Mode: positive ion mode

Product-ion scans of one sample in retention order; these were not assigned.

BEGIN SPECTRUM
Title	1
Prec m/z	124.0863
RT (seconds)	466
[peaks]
116.9675 | 5,
124.0849 | 100
END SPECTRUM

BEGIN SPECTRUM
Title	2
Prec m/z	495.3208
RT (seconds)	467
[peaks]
83.0481 | 8,
89.0579 | 10,
109.1030 | 8,
123.1154 | 6,
133.0854 | 10,
155.1421 | 8,
163.1521 | 5,
184.2136 | 9,
221.1347 | 10,
227.2040 | 10,
273.3096 | 6,
289.7507 | 8,
311.2939 | 13,
373.2317 | 10,
385.2879 | 6,
389.9179 | 6,
413.3774 | 6,
453.2998 | 7,
453.3897 | 8,
454.3253 | 11,
469.8960 | 6,
471.1571 | 11,
481.3292 | 6,
485.8649 | 7,
493.3217 | 7,
493.3515 | 7,
493.3992 | 8,
495.3213 | 100
END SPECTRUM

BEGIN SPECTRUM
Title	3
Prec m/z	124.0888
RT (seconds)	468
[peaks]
102.9555 | 2,
122.2361 | 3,
124.0865 | 100
END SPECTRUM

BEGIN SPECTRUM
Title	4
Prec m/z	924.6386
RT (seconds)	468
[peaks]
152.0772 | 8,
161.1366 | 9,
233.8502 | 9,
311.1887 | 10,
321.9231 | 10,
322.2220 | 10,
480.7097 | 9,
480.9587 | 9,
509.3465 | 12,
532.1894 | 9,
560.3776 | 8,
633.2055 | 10,
639.3685 | 12,
640.3321 | 9,
657.9599 | 13,
665.4033 | 9,
691.4106 | 9,
735.5027 | 10,
743.8792 | 9,
751.7220 | 10,
790.0024 | 11,
842.2380 | 9,
892.3328 | 9,
921.0312 | 14,
921.6364 | 19,
922.0181 | 34,
922.1165 | 12,
924.6328 | 100
END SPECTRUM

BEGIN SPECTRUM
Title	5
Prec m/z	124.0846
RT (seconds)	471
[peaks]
83.0597 | 10,
107.0600 | 4,
115.9774 | 5,
121.9602 | 5,
124.0866 | 100
END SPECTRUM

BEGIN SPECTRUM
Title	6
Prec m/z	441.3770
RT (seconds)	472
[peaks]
112.0766 | 56,
143.0874 | 58,
149.0935 | 100,
149.1271 | 46,
173.1337 | 42,
177.1619 | 46,
189.1317 | 70,
189.1661 | 40,
200.9766 | 36,
201.1467 | 42,
203.1328 | 72,
209.0800 | 50,
214.1661 | 46,
216.1844 | 38,
237.1243 | 54,
261.0925 | 36,
271.1465 | 42,
287.2069 | 46,
287.7356 | 34,
287.7564 | 38,
317.2518 | 80,
351.0323 | 40,
384.2004 | 34,
399.9002 | 44,
406.2864 | 42,
425.3320 | 36,
427.4219 | 64,
439.1122 | 38
END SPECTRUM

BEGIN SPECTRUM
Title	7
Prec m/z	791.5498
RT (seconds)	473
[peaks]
183.0959 | 2,
204.0580 | 3,
241.0734 | 3,
286.8525 | 2,
305.1639 | 2,
311.3123 | 3,
312.2942 | 2,
312.3237 | 4,
329.1634 | 2,
369.2303 | 2,
413.1813 | 3,
427.3095 | 2,
479.3314 | 2,
501.3280 | 2,
508.3452 | 3,
551.3596 | 2,
603.5376 | 5,
606.5589 | 3,
667.4314 | 2,
671.0642 | 2,
698.9361 | 2,
701.3839 | 3,
703.3451 | 3,
765.8675 | 2,
775.0333 | 2,
787.9076 | 3,
789.5361 | 22,
791.5472 | 100
END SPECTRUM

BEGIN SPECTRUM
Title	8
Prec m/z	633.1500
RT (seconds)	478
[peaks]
129.0564 | 4,
133.0866 | 4,
152.1195 | 4,
166.0865 | 5,
191.0029 | 3,
225.0448 | 7,
228.1450 | 4,
230.2061 | 4,
277.1053 | 4,
281.0591 | 4,
287.0219 | 5,
300.0774 | 5,
301.0484 | 9,
311.2956 | 26,
357.0641 | 5,
359.0293 | 5,
361.0330 | 6,
371.1059 | 9,
373.0848 | 4,
374.0962 | 4,
512.0195 | 5,
602.2582 | 5,
603.5923 | 4,
611.4418 | 5,
612.4534 | 4,
613.4415 | 5,
631.4725 | 13,
633.1524 | 100
END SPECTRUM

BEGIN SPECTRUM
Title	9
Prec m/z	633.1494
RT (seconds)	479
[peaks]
123.0442 | 10,
139.0753 | 5,
227.0282 | 7,
254.1271 | 8,
266.0226 | 6,
270.9769 | 7,
277.9590 | 7,
287.2375 | 5,
288.0064 | 8,
299.0657 | 12,
309.3125 | 6,
311.3003 | 11,
331.2803 | 7,
356.0779 | 8,
357.0661 | 9,
371.1064 | 9,
373.0985 | 12,
374.0836 | 6,
374.1115 | 5,
448.1127 | 10,
483.3262 | 6,
506.3049 | 8,
572.4168 | 6,
591.1393 | 9,
631.4129 | 9,
631.4712 | 7,
631.5972 | 6,
633.1489 | 100
END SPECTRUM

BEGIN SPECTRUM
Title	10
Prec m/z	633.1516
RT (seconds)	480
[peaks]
82.9480 | 7,
213.1107 | 6,
217.1588 | 6,
225.0564 | 8,
245.0372 | 6,
289.0266 | 7,
298.0858 | 6,
300.0674 | 7,
301.0616 | 6,
303.2350 | 6,
311.3205 | 6,
361.0229 | 11,
362.0284 | 6,
371.0971 | 10,
372.1157 | 6,
373.1008 | 21,
373.2051 | 7,
387.3248 | 7,
425.7120 | 6,
447.1241 | 6,
456.3800 | 6,
504.1110 | 10,
507.7358 | 6,
596.9901 | 6,
630.4134 | 8,
630.8740 | 6,
631.4723 | 9,
633.1535 | 100
END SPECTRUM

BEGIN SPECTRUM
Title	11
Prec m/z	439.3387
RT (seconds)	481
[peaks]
109.1068 | 42,
115.9639 | 44,
135.1201 | 100,
142.0847 | 53,
158.1001 | 36,
163.1471 | 29,
175.0275 | 34,
187.1498 | 36,
193.1591 | 39,
195.8888 | 44,
207.1726 | 29,
213.1644 | 27,
219.1737 | 37,
249.1424 | 37,
261.1831 | 56,
265.1399 | 41,
287.0672 | 29,
305.1046 | 44,
331.2568 | 46,
339.9524 | 31,
346.2798 | 46,
372.8004 | 63,
437.2125 | 32
END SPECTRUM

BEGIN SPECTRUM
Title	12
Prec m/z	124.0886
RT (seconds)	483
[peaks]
83.0572 | 4,
124.0878 | 100
END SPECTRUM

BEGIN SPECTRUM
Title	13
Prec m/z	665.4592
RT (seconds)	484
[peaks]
100.0854 | 5,
101.0582 | 5,
117.0921 | 5,
173.0962 | 6,
204.9704 | 6,
213.0918 | 5,
251.1234 | 5,
252.1938 | 6,
278.8881 | 5,
285.1836 | 5,
300.8027 | 5,
406.2754 | 7,
453.3192 | 5,
467.3401 | 6,
472.9678 | 5,
536.9505 | 6,
577.8903 | 5,
609.2718 | 6,
619.4426 | 5,
628.4805 | 6,
645.2670 | 6,
649.4005 | 5,
662.4787 | 7,
662.5226 | 11,
663.4439 | 6,
663.4865 | 17,
663.9225 | 6,
665.4579 | 100
END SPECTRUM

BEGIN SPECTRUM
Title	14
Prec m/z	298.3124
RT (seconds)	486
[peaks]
85.1038 | 3,
86.1049 | 1,
137.0986 | 3,
140.1416 | 2,
150.0928 | 2,
162.9040 | 2,
184.8914 | 2,
200.1997 | 2,
283.1313 | 2,
283.1809 | 2,
296.6861 | 2,
298.3094 | 100
END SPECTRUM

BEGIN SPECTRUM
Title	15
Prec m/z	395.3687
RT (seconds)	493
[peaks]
81.0664 | 9,
91.0597 | 10,
93.0679 | 6,
95.0858 | 13,
107.0838 | 5,
109.1043 | 5,
131.0882 | 7,
133.0985 | 12,
134.1034 | 7,
136.1141 | 6,
144.0773 | 6,
147.1186 | 9,
148.1174 | 5,
159.1161 | 7,
161.1330 | 9,
180.0488 | 6,
185.1327 | 5,
199.1477 | 5,
215.1828 | 5,
247.2395 | 6,
255.2083 | 5,
255.2288 | 6,
315.3037 | 6,
323.1526 | 5,
381.1814 | 5,
393.2046 | 5,
393.3023 | 11,
395.3698 | 100
END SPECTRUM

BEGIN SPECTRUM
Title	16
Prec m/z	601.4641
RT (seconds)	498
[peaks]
85.0275 | 7,
173.0787 | 5,
178.8965 | 6,
195.0615 | 5,
230.9981 | 7,
284.8098 | 8,
311.9464 | 5,
315.0081 | 6,
317.1248 | 6,
342.2786 | 7,
396.7700 | 8,
421.3289 | 6,
438.2912 | 7,
461.2099 | 6,
490.1781 | 6,
534.4605 | 5,
562.9156 | 10,
576.9602 | 5,
594.2993 | 6,
596.6627 | 5,
601.4683 | 100
END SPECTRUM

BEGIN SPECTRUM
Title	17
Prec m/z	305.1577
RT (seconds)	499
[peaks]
80.9463 | 5,
128.0554 | 4,
162.8980 | 4,
252.9102 | 6,
265.8205 | 4,
305.1575 | 100
END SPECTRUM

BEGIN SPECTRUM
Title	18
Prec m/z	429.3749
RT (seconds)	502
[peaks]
81.0693 | 4,
107.0845 | 4,
135.1174 | 6,
149.0973 | 3,
155.0114 | 3,
157.1024 | 3,
176.1082 | 5,
179.1778 | 4,
194.2010 | 4,
243.1737 | 4,
243.1989 | 3,
245.0251 | 3,
255.1712 | 4,
313.2978 | 5,
354.8302 | 4,
356.1057 | 4,
385.8352 | 4,
387.9876 | 4,
389.2798 | 5,
393.3567 | 7,
403.7492 | 4,
409.3060 | 4,
411.3189 | 3,
411.3609 | 4,
412.3605 | 3,
413.3631 | 3,
427.2957 | 5,
429.3749 | 100
END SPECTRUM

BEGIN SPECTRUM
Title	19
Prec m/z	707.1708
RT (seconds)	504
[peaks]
137.1356 | 7,
171.1284 | 5,
178.0193 | 6,
190.9043 | 9,
225.0467 | 5,
227.2028 | 5,
299.0643 | 5,
342.7764 | 5,
353.1447 | 5,
361.0120 | 7,
374.1019 | 5,
387.8158 | 8,
401.1877 | 5,
411.2136 | 5,
417.0441 | 5,
431.1877 | 5,
447.1328 | 9,
507.3721 | 5,
537.1763 | 6,
555.1820 | 7,
592.2010 | 6,
663.1275 | 7,
670.1642 | 6,
681.7796 | 5,
690.5078 | 5,
705.3499 | 5,
705.4648 | 10,
707.1732 | 100
END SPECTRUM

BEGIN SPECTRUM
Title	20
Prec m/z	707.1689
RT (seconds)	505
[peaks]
107.9683 | 2,
139.1134 | 2,
173.1180 | 3,
184.8892 | 3,
265.0169 | 2,
273.1346 | 2,
302.0445 | 3,
331.0754 | 2,
356.0773 | 4,
368.9871 | 3,
369.7680 | 3,
371.8380 | 2,
372.1014 | 3,
373.0745 | 3,
373.1038 | 7,
392.1312 | 3,
445.1181 | 5,
445.1461 | 2,
448.1395 | 2,
501.7130 | 5,
532.8657 | 3,
535.4882 | 2,
546.5897 | 3,
566.3114 | 2,
693.2460 | 3,
705.4300 | 3,
705.4815 | 2,
707.1675 | 100
END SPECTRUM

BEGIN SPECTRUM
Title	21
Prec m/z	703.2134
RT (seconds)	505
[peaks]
167.0523 | 24,
200.1496 | 22,
209.0094 | 18,
223.0708 | 37,
285.0100 | 17,
297.0833 | 17,
298.0792 | 25,
299.0611 | 49,
300.0672 | 17,
321.1765 | 32,
355.0716 | 74,
356.0800 | 18,
357.0730 | 31,
359.0301 | 42,
361.0381 | 31,
371.1070 | 100,
372.1087 | 28,
373.1363 | 21,
400.9252 | 21,
400.9915 | 19,
401.7954 | 23,
415.2346 | 19,
429.0951 | 24,
445.1204 | 40,
446.1219 | 47,
447.1320 | 27,
511.3933 | 31,
700.5349 | 19
END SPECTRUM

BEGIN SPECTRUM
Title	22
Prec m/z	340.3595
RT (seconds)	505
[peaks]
85.0997 | 4,
126.0284 | 4,
215.0303 | 3,
230.2025 | 3,
321.3171 | 9,
324.9880 | 3,
338.3432 | 20,
340.3589 | 100
END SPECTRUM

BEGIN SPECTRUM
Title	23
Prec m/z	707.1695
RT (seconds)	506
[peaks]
188.8965 | 3,
191.0725 | 2,
199.1859 | 3,
223.0628 | 3,
223.0865 | 3,
241.8818 | 3,
282.9432 | 3,
284.8105 | 2,
295.1204 | 4,
298.0870 | 2,
346.7848 | 2,
355.0636 | 4,
361.0316 | 4,
372.0840 | 3,
372.1141 | 3,
401.7170 | 3,
429.3064 | 3,
445.1205 | 4,
447.1204 | 7,
448.1207 | 3,
498.8750 | 2,
607.6113 | 3,
611.5222 | 3,
644.0179 | 3,
658.5450 | 3,
691.8519 | 3,
704.8716 | 3,
707.1675 | 100
END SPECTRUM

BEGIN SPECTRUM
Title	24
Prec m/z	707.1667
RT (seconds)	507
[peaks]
117.9554 | 5,
184.8883 | 5,
190.8972 | 6,
217.1060 | 4,
286.0059 | 6,
287.0128 | 4,
297.0871 | 10,
299.0757 | 5,
357.0574 | 4,
358.0602 | 5,
358.8718 | 4,
359.0270 | 8,
361.0231 | 4,
371.1057 | 4,
373.1064 | 6,
375.0973 | 4,
409.2621 | 6,
446.1310 | 7,
514.7056 | 5,
572.0990 | 4,
588.9655 | 4,
622.2456 | 9,
703.5306 | 4,
703.5768 | 4,
704.4647 | 5,
705.0068 | 6,
705.5081 | 5,
707.1702 | 100
END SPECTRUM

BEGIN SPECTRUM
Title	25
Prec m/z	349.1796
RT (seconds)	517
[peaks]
99.1191 | 100,
176.1402 | 68,
189.0526 | 88,
211.8909 | 74,
231.0634 | 94,
246.8800 | 59
END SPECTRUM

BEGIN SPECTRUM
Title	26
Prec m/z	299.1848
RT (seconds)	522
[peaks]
127.0856 | 12,
184.8874 | 18,
185.8898 | 7,
203.0538 | 7,
204.1487 | 6,
252.8799 | 9,
257.2430 | 12,
259.1407 | 7,
280.2054 | 9,
283.1808 | 15,
297.1904 | 8,
299.1852 | 100
END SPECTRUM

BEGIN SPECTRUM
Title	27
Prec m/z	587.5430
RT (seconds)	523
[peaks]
168.1013 | 32,
198.9403 | 18,
200.9852 | 15,
221.0806 | 17,
221.1178 | 19,
227.9256 | 17,
228.9090 | 21,
256.9075 | 21,
262.9419 | 19,
267.8755 | 19,
281.1309 | 15,
305.1572 | 24,
324.9408 | 19,
329.1404 | 15,
360.2596 | 21,
388.8164 | 23,
416.7663 | 15,
417.0163 | 16,
417.0544 | 17,
433.9816 | 27,
455.9816 | 21,
462.3708 | 18,
552.8624 | 20,
558.0201 | 48,
584.4348 | 16,
585.4689 | 37,
585.5132 | 18,
586.0424 | 100
END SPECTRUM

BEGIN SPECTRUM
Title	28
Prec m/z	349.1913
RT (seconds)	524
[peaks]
179.9990 | 58,
203.1522 | 55,
347.1793 | 100,
347.2418 | 55
END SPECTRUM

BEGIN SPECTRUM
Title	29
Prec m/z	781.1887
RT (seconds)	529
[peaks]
149.0586 | 5,
150.1087 | 6,
168.0492 | 5,
171.1450 | 5,
209.1569 | 4,
223.0688 | 4,
225.0451 | 8,
227.2021 | 5,
229.0266 | 4,
288.0195 | 5,
297.0797 | 4,
299.0631 | 10,
341.0195 | 4,
347.9645 | 7,
354.1692 | 9,
357.0750 | 4,
371.1060 | 8,
373.0756 | 6,
410.1021 | 5,
445.1265 | 4,
546.6487 | 4,
549.0121 | 5,
574.8039 | 4,
694.0271 | 5,
742.1818 | 9,
769.5645 | 4,
778.2429 | 7,
781.1917 | 100
END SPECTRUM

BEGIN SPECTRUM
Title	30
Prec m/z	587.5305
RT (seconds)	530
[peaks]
80.9459 | 73,
248.8669 | 50,
251.1578 | 53,
254.9328 | 68,
258.8916 | 68,
267.9319 | 65,
270.0050 | 73,
280.2633 | 62,
280.9874 | 82,
288.9341 | 62,
310.3087 | 65,
412.3634 | 62,
419.1609 | 53,
455.9880 | 56,
465.3444 | 91,
466.6944 | 65,
473.1577 | 47,
480.3762 | 62,
526.1949 | 53,
531.2435 | 68,
553.4639 | 56,
557.9708 | 79,
558.0228 | 100,
558.9963 | 59,
564.4872 | 56,
576.9272 | 53,
585.4324 | 56
END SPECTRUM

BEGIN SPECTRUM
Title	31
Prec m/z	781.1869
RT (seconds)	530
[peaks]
197.1104 | 3,
223.0576 | 3,
267.0006 | 3,
284.8054 | 5,
292.2294 | 4,
296.8622 | 3,
299.0652 | 5,
300.0631 | 3,
301.0622 | 4,
342.7764 | 3,
355.0614 | 7,
371.1072 | 9,
372.1017 | 10,
372.1448 | 3,
373.1015 | 6,
384.7545 | 3,
396.1245 | 3,
400.3265 | 4,
446.1045 | 5,
461.9390 | 4,
470.1964 | 3,
478.1494 | 4,
507.1133 | 3,
611.0291 | 3,
743.1973 | 3,
777.2125 | 3,
779.2624 | 3,
781.1874 | 100
END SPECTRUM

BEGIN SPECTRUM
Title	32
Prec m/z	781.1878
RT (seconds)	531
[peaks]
111.1203 | 3,
157.0865 | 4,
165.0611 | 3,
173.0781 | 5,
190.8994 | 3,
208.9236 | 4,
210.0142 | 3,
217.1074 | 3,
225.0651 | 3,
226.0479 | 3,
279.1226 | 4,
283.0348 | 3,
285.0180 | 3,
296.0336 | 3,
302.0561 | 4,
311.2736 | 3,
349.7916 | 3,
355.0685 | 5,
358.0646 | 5,
358.8238 | 4,
372.1029 | 8,
373.0941 | 3,
429.0878 | 5,
445.1248 | 5,
467.0956 | 3,
546.6494 | 3,
579.0090 | 4,
781.1920 | 100
END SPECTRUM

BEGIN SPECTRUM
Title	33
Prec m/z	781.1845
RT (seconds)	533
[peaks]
123.0767 | 7,
147.1161 | 5,
153.0704 | 6,
164.9873 | 7,
167.0562 | 8,
171.0247 | 6,
171.0531 | 8,
173.0804 | 12,
175.0547 | 6,
175.1119 | 7,
177.0840 | 5,
178.9516 | 8,
189.0925 | 5,
285.0895 | 6,
286.0203 | 5,
299.0835 | 5,
320.9544 | 6,
432.0648 | 5,
504.1236 | 6,
561.2678 | 6,
569.4493 | 5,
637.9438 | 5,
742.1953 | 5,
743.1876 | 5,
775.8812 | 6,
777.5921 | 6,
778.2390 | 7,
781.1866 | 100
END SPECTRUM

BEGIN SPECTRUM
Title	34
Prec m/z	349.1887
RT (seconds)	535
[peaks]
80.9484 | 30,
184.8974 | 29,
242.8525 | 29,
346.8553 | 30,
347.1638 | 100,
347.2148 | 38,
347.2594 | 29,
347.3317 | 46
END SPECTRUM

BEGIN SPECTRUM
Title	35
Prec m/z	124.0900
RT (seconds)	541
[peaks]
107.0546 | 1,
124.0865 | 100
END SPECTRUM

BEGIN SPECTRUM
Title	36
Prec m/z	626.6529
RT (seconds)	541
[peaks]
186.9663 | 4,
190.9014 | 12,
204.9787 | 4,
208.9632 | 4,
244.9008 | 3,
245.9382 | 18,
247.9397 | 5,
248.9193 | 7,
265.9475 | 5,
267.9352 | 3,
269.9388 | 6,
289.9411 | 11,
290.9219 | 5,
331.9525 | 5,
332.9435 | 6,
333.9439 | 6,
349.9680 | 4,
351.9716 | 4,
415.9853 | 6,
475.9977 | 4,
476.9878 | 4,
478.9896 | 5,
540.0098 | 5,
541.0077 | 9,
542.0059 | 8,
622.0296 | 5,
623.0308 | 100,
624.0346 | 48
END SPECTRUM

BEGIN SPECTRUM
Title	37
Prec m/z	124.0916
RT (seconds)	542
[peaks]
107.0577 | 100
END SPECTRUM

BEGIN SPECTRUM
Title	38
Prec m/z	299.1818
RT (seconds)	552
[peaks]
81.0712 | 11,
115.9725 | 8,
189.1649 | 11,
197.1651 | 11,
251.9053 | 7,
283.1686 | 9,
299.1847 | 100
END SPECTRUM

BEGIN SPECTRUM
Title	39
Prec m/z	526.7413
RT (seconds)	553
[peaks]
113.1284 | 10,
150.9594 | 5,
158.9615 | 6,
166.0935 | 9,
184.8762 | 5,
187.0285 | 9,
188.0399 | 5,
190.9013 | 100,
191.9079 | 12,
208.9167 | 11,
217.1103 | 5,
226.9504 | 4,
266.2148 | 5,
324.1748 | 8,
326.7773 | 6,
346.8074 | 7,
346.9638 | 6,
349.1863 | 5,
356.8732 | 6,
358.8247 | 4,
360.3532 | 6,
362.9734 | 4,
365.0155 | 5,
387.8438 | 5,
411.2401 | 5,
499.1273 | 5,
523.6119 | 6
END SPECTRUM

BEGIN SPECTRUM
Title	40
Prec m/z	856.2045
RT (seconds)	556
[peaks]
94.0575 | 6,
153.0427 | 8,
162.9147 | 7,
173.0800 | 6,
299.0566 | 12,
300.0695 | 11,
351.0177 | 6,
356.0733 | 7,
356.8594 | 6,
358.7942 | 6,
359.8067 | 6,
392.0403 | 8,
423.1566 | 8,
428.0966 | 6,
469.7021 | 6,
484.9916 | 7,
504.0989 | 6,
515.0004 | 8,
518.8740 | 6,
521.1528 | 6,
571.0540 | 7,
579.1328 | 7,
635.0074 | 6,
727.0773 | 6,
816.7944 | 6,
843.6495 | 6,
853.1642 | 7,
856.2073 | 100
END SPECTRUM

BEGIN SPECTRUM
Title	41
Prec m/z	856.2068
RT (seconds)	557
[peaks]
123.1173 | 9,
151.0925 | 8,
160.0844 | 9,
190.9019 | 8,
210.0652 | 7,
249.0764 | 8,
261.1496 | 11,
284.8249 | 8,
293.1983 | 7,
299.0559 | 9,
309.1626 | 9,
351.1495 | 7,
355.0731 | 10,
358.8147 | 10,
359.0128 | 7,
360.0242 | 7,
371.1020 | 12,
373.0956 | 9,
432.7789 | 7,
446.1241 | 14,
447.1549 | 10,
460.6747 | 7,
532.8632 | 8,
614.7313 | 8,
690.0283 | 8,
717.2495 | 10,
817.2255 | 7,
856.2077 | 100
END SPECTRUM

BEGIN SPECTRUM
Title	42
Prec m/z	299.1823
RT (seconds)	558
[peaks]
93.0697 | 10,
192.0084 | 5,
223.1659 | 9,
253.1844 | 10,
253.2460 | 8,
283.1726 | 6,
299.1848 | 100
END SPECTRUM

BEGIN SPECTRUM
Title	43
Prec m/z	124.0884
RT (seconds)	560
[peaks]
83.0576 | 3,
107.0641 | 1,
124.0866 | 100
END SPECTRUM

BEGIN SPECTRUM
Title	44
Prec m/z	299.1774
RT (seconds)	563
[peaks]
178.0752 | 44,
184.8892 | 52,
185.8859 | 34,
216.0812 | 100,
283.1588 | 32,
297.1453 | 56
END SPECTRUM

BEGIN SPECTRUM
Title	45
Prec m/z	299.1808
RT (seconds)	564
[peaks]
90.9769 | 10,
91.0520 | 7,
133.0874 | 8,
137.1332 | 6,
151.0773 | 6,
158.9649 | 7,
209.0782 | 8,
249.8658 | 6,
249.9153 | 5,
253.1817 | 12,
263.1975 | 5,
265.1363 | 10,
283.1745 | 17,
299.1825 | 100
END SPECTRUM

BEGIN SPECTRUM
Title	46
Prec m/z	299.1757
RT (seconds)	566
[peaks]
137.1051 | 71,
161.1397 | 68,
184.8920 | 59,
253.1714 | 100,
254.1849 | 53,
256.2670 | 74,
283.1708 | 62
END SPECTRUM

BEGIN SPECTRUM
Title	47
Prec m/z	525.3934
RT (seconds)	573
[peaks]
90.9764 | 6,
174.9489 | 7,
190.9015 | 100,
191.0376 | 6,
191.9068 | 12,
208.9148 | 22,
218.0929 | 5,
219.1827 | 10,
222.1213 | 10,
227.9172 | 5,
261.8946 | 6,
324.8054 | 5,
358.8217 | 8,
359.0036 | 6,
376.9583 | 7,
396.9675 | 7,
423.9094 | 5,
472.8871 | 5,
481.2917 | 5,
523.2942 | 10,
523.4237 | 6,
523.6033 | 8,
525.3905 | 23
END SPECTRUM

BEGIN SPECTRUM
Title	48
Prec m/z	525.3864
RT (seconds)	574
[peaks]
107.9689 | 6,
174.0813 | 8,
178.9032 | 6,
184.8915 | 7,
188.9126 | 6,
190.9019 | 100,
191.9030 | 5,
207.0984 | 5,
208.9133 | 12,
209.9100 | 6,
217.0979 | 8,
271.1163 | 5,
281.2412 | 6,
303.8254 | 6,
331.1104 | 6,
331.9974 | 7,
347.2274 | 6,
355.1032 | 9,
361.1504 | 7,
375.9978 | 9,
391.0482 | 6,
412.2412 | 6,
465.2073 | 6,
487.0476 | 5,
505.4567 | 5,
523.2383 | 17
END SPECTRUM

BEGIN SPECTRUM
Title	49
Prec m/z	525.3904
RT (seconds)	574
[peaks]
135.9682 | 7,
178.9009 | 9,
188.9266 | 10,
190.9016 | 100,
193.1125 | 6,
208.9104 | 25,
210.9065 | 12,
225.0420 | 7,
244.2288 | 5,
300.9898 | 7,
303.0459 | 7,
309.1006 | 6,
330.9736 | 7,
333.8393 | 7,
354.1037 | 8,
354.8743 | 6,
357.1364 | 5,
360.3247 | 6,
438.3409 | 9,
456.2827 | 6,
464.7562 | 7,
506.0957 | 6,
522.6187 | 7,
523.2787 | 16,
525.3877 | 46
END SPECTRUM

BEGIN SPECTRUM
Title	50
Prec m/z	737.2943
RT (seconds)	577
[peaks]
115.9608 | 3,
123.0780 | 3,
173.0787 | 5,
191.8995 | 4,
196.0939 | 3,
272.9728 | 6,
305.1106 | 3,
309.1705 | 3,
368.7419 | 3,
390.0025 | 4,
400.8039 | 5,
401.2265 | 4,
422.7328 | 3,
457.2597 | 11,
458.2698 | 9,
513.0166 | 3,
518.9775 | 4,
545.7306 | 4,
568.9741 | 5,
569.0570 | 3,
569.3802 | 100,
570.3859 | 43,
571.3899 | 12,
573.9136 | 4,
654.0275 | 3,
654.9979 | 3,
694.9470 | 3,
713.1126 | 5
END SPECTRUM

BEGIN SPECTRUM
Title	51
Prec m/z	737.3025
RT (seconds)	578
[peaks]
190.8945 | 8,
235.0857 | 6,
306.1597 | 5,
366.8830 | 6,
373.9937 | 4,
393.2852 | 5,
401.1618 | 5,
457.2551 | 5,
458.2611 | 4,
468.9960 | 4,
473.3892 | 4,
534.3182 | 5,
566.1299 | 5,
567.3155 | 5,
568.9443 | 5,
569.2745 | 5,
569.3845 | 100,
569.5524 | 9,
569.9851 | 7,
570.1990 | 5,
570.3881 | 60,
571.2029 | 5,
571.3940 | 14,
573.0236 | 5,
587.3851 | 5,
734.3703 | 6,
734.8635 | 5,
735.5342 | 7
END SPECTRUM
